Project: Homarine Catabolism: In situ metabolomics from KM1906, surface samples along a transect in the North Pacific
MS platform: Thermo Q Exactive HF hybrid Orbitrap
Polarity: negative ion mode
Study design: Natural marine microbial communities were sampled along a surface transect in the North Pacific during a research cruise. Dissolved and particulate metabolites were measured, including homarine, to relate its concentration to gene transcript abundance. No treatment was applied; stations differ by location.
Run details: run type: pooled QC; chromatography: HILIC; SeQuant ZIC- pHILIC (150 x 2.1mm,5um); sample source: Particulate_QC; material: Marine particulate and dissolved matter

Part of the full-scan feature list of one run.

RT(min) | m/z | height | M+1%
15.48 | 210.059 | 3.1e5 | -
15.48 | 253.914 | 2.2e5 | -
15.48 | 115.003 | 1.9e5 | -
15.48 | 227.019 | 1.2e5 | -
15.48 | 61.036 | 5.4e4 | -
15.50 | 137.939 | 2.8e5 | -
15.50 | 648.899 | 7.5e4 | -
15.50 | 135.035 | 5.2e4 | -
15.51 | 98.966 | 1.1e5 | -
15.51 | 156.926 | 5.9e4 | -
15.53 | 112.984 | 7.0e4 | -
15.53 | 93.019 | 6.2e4 | -
15.54 | 145.051 | 3.6e5 | -
15.54 | 148.051 | 2.8e5 | -
15.54 | 171.067 | 2.4e5 | -
15.54 | 65.013 | 2.3e5 | -
15.54 | 163.062 | 2.1e5 | -
15.54 | 122.035 | 1.9e5 | -
15.54 | 121.051 | 1.9e5 | -
15.54 | 157.051 | 1.7e5 | -
15.54 | 133.051 | 1.5e5 | -
15.54 | 95.024 | 1.1e5 | -
15.54 | 148.112 | 9.9e4 | -
15.54 | 173.082 | 8.9e4 | -
15.54 | 93.008 | 8.9e4 | -
15.56 | 330.892 | 2.6e5 | -
15.56 | 81.045 | 1.6e5 | -
15.56 | 175.062 | 1.1e5 | -
15.56 | 114.018 | 1.1e5 | -
15.56 | 136.891 | 7.0e4 | -
15.57 | 212.016 | 1.1e5 | -
15.59 | 254.911 | 2.5e5 | -
15.59 | 212.017 | 1.4e5 | -
15.59 | 71.013 | 9.5e4 | -
15.59 | 310.854 | 5.8e4 | -
15.59 | 63.961 | 5.5e4 | -
15.60 | 372.971 | 1.9e5 | -
15.62 | 378.870 | 6.0e4 | -
15.64 | 196.910 | 8.4e4 | -
15.64 | 205.035 | 8.0e4 | -
15.65 | 453.876 | 7.4e4 | -
15.67 | 117.928 | 3.1e5 | -
15.67 | 92.049 | 2.4e5 | -
15.67 | 118.926 | 1.1e5 | -
15.67 | 237.124 | 7.2e4 | -
15.68 | 214.080 | 4.0e5 | -
15.68 | 61.017 | 2.1e5 | -
15.68 | 120.056 | 2.0e5 | -
15.68 | 98.966 | 1.1e5 | -
15.68 | 133.051 | 9.9e4 | -
15.70 | 145.051 | 3.2e5 | -
15.70 | 92.024 | 2.7e5 | -
15.70 | 136.051 | 2.6e5 | -
15.70 | 65.013 | 2.6e5 | -
15.70 | 68.013 | 2.6e5 | -
15.70 | 82.029 | 2.4e5 | -
15.70 | 150.066 | 1.8e5 | -
15.70 | 124.051 | 1.4e5 | -
15.70 | 114.933 | 1.4e5 | -
15.70 | 175.061 | 1.3e5 | -
15.70 | 86.024 | 1.3e5 | -
15.70 | 107.024 | 1.3e5 | -
15.70 | 65.997 | 1.2e5 | -
15.70 | 211.277 | 1.1e5 | -
15.70 | 110.035 | 1.1e5 | -
15.70 | 96.712 | 6.5e4 | -
15.70 | 74.024 | 6.1e4 | -
15.71 | 123.901 | 1.9e5 | -
15.71 | 337.907 | 7.8e4 | -
15.71 | 272.930 | 6.6e4 | -
15.73 | 227.057 | 8.2e4 | -
15.75 | 238.891 | 2.6e5 | -
15.75 | 61.001 | 1.5e5 | -
15.75 | 129.018 | 7.4e4 | -
15.75 | 254.919 | 7.4e4 | -
15.76 | 192.911 | 2.3e5 | -
15.76 | 98.966 | 1.3e5 | -
15.76 | 147.067 | 9.9e4 | -
15.78 | 313.004 | 2.3e5 | -
15.78 | 99.925 | 1.3e5 | -
15.78 | 63.999 | 1.2e5 | -
15.78 | 114.935 | 8.8e4 | -
15.78 | 287.953 | 8.5e4 | -
15.78 | 146.024 | 7.5e4 | -
15.79 | 95.951 | 7.7e4 | -
15.79 | 143.070 | 7.3e4 | -
15.81 | 134.894 | 2.2e5 | -
15.81 | 196.903 | 1.7e5 | -
15.81 | 316.890 | 1.0e5 | -
15.81 | 125.899 | 7.7e4 | -
15.82 | 139.937 | 6.5e4 | -
15.84 | 274.881 | 1.1e5 | -
15.85 | 273.883 | 2.9e5 | -
15.85 | 350.861 | 2.0e5 | -
15.85 | 159.067 | 1.2e5 | -
15.85 | 80.916 | 9.0e4 | -
15.85 | 66.008 | 8.2e4 | -
15.85 | 209.030 | 6.9e4 | -
15.85 | 121.039 | 5.3e4 | -
15.87 | 111.055 | 9.5e4 | -
15.87 | 133.051 | 9.3e4 | -
15.87 | 63.961 | 6.3e4 | -
15.87 | 380.823 | 5.4e4 | -
15.89 | 112.998 | 7.6e4 | -
15.89 | 270.889 | 7.5e4 | -
15.89 | 204.015 | 7.0e4 | -
15.89 | 212.236 | 6.5e4 | -
15.89 | 398.860 | 5.9e4 | -
15.90 | 158.934 | 2.0e5 | -
15.92 | 137.035 | 6.6e4 | -
15.92 | 395.805 | 5.7e4 | -
15.92 | 61.036 | 5.7e4 | -
15.93 | 271.925 | 2.0e5 | -
15.93 | 132.029 | 7.5e4 | -
15.93 | 278.911 | 6.9e4 | -
15.93 | 227.202 | 6.7e4 | -
15.95 | 350.899 | 1.4e5 | -
15.95 | 98.966 | 1.4e5 | -
15.95 | 210.972 | 1.2e5 | -
15.95 | 456.848 | 9.1e4 | -
15.95 | 158.126 | 5.9e4 | -
15.95 | 185.154 | 5.4e4 | -
15.96 | 128.034 | 7.1e4 | -
15.96 | 161.045 | 6.4e4 | -
15.98 | 212.131 | 1.1e5 | -
15.98 | 272.930 | 5.3e4 | -
15.99 | 124.051 | 1.1e5 | -
15.99 | 110.035 | 9.9e4 | -
15.99 | 96.942 | 8.6e4 | -
15.99 | 296.922 | 5.8e4 | -
16.01 | 426.880 | 1.3e5 | -
16.01 | 72.992 | 5.9e4 | -
16.03 | 288.950 | 2.3e5 | -
16.03 | 125.899 | 7.1e4 | -
16.03 | 121.040 | 6.1e4 | -
16.04 | 163.062 | 1.7e5 | -
16.04 | 131.035 | 1.6e5 | -
16.04 | 165.040 | 1.5e5 | -
16.04 | 122.035 | 1.3e5 | -
16.04 | 107.043 | 1.1e5 | -
16.04 | 107.024 | 7.6e4 | -
16.04 | 93.008 | 6.7e4 | -
16.04 | 111.019 | 5.7e4 | -
16.06 | 262.953 | 1.1e5 | -
16.06 | 325.184 | 8.3e4 | -
16.06 | 249.970 | 6.7e4 | -
16.06 | 225.007 | 6.5e4 | -
16.06 | 144.975 | 5.9e4 | -
16.06 | 197.957 | 5.9e4 | -
16.07 | 272.922 | 2.2e5 | -
16.10 | 116.982 | 1.2e5 | -
16.12 | 260.873 | 1.6e5 | -
16.12 | 210.991 | 1.0e5 | -
16.13 | 349.902 | 1.5e5 | -
16.13 | 257.924 | 7.4e4 | -
16.15 | 366.927 | 8.3e4 | -
16.17 | 224.906 | 1.3e5 | -
16.17 | 123.905 | 6.5e4 | -
16.17 | 195.050 | 5.6e4 | -
16.18 | 147.029 | 9.1e4 | -
16.18 | 378.870 | 7.5e4 | -
16.20 | 390.981 | 9.1e4 | -
16.21 | 199.007 | 6.8e4 | -
16.23 | 337.907 | 8.7e4 | -
16.23 | 340.930 | 6.6e4 | -
16.23 | 166.022 | 6.5e4 | -
16.23 | 135.970 | 5.6e4 | -
16.24 | 121.028 | 2.9e5 | -
16.24 | 61.017 | 1.6e5 | -
16.24 | 272.930 | 6.1e4 | -
16.24 | 88.003 | 5.8e4 | -
16.24 | 151.039 | 5.3e4 | -
16.26 | 157.921 | 1.0e5 | -
16.26 | 96.908 | 7.7e4 | -
16.28 | 61.017 | 2.5e5 | -
16.29 | 61.001 | 2.1e5 | -
16.29 | 236.912 | 1.3e5 | -
16.29 | 227.020 | 9.4e4 | -
16.29 | 128.034 | 5.2e4 | -
16.31 | 65.013 | 3.6e5 | -
16.31 | 92.024 | 3.0e5 | -
16.31 | 174.948 | 2.9e5 | -
16.31 | 82.029 | 2.7e5 | -
16.31 | 65.997 | 1.8e5 | -
16.31 | 95.024 | 1.5e5 | -
16.31 | 212.235 | 1.1e5 | -
16.31 | 111.055 | 9.7e4 | -
16.31 | 124.051 | 9.2e4 | -
16.31 | 121.040 | 8.4e4 | -
16.31 | 227.202 | 7.2e4 | -
16.31 | 173.046 | 5.5e4 | -
16.32 | 145.051 | 3.2e5 | -
16.32 | 118.040 | 2.2e5 | -
16.32 | 120.056 | 2.0e5 | -
16.32 | 130.040 | 1.6e5 | -
16.32 | 189.077 | 1.4e5 | -
16.32 | 325.184 | 7.2e4 | -
16.34 | 258.894 | 6.4e4 | -
16.35 | 187.062 | 7.9e4 | -
16.35 | 199.007 | 7.6e4 | -
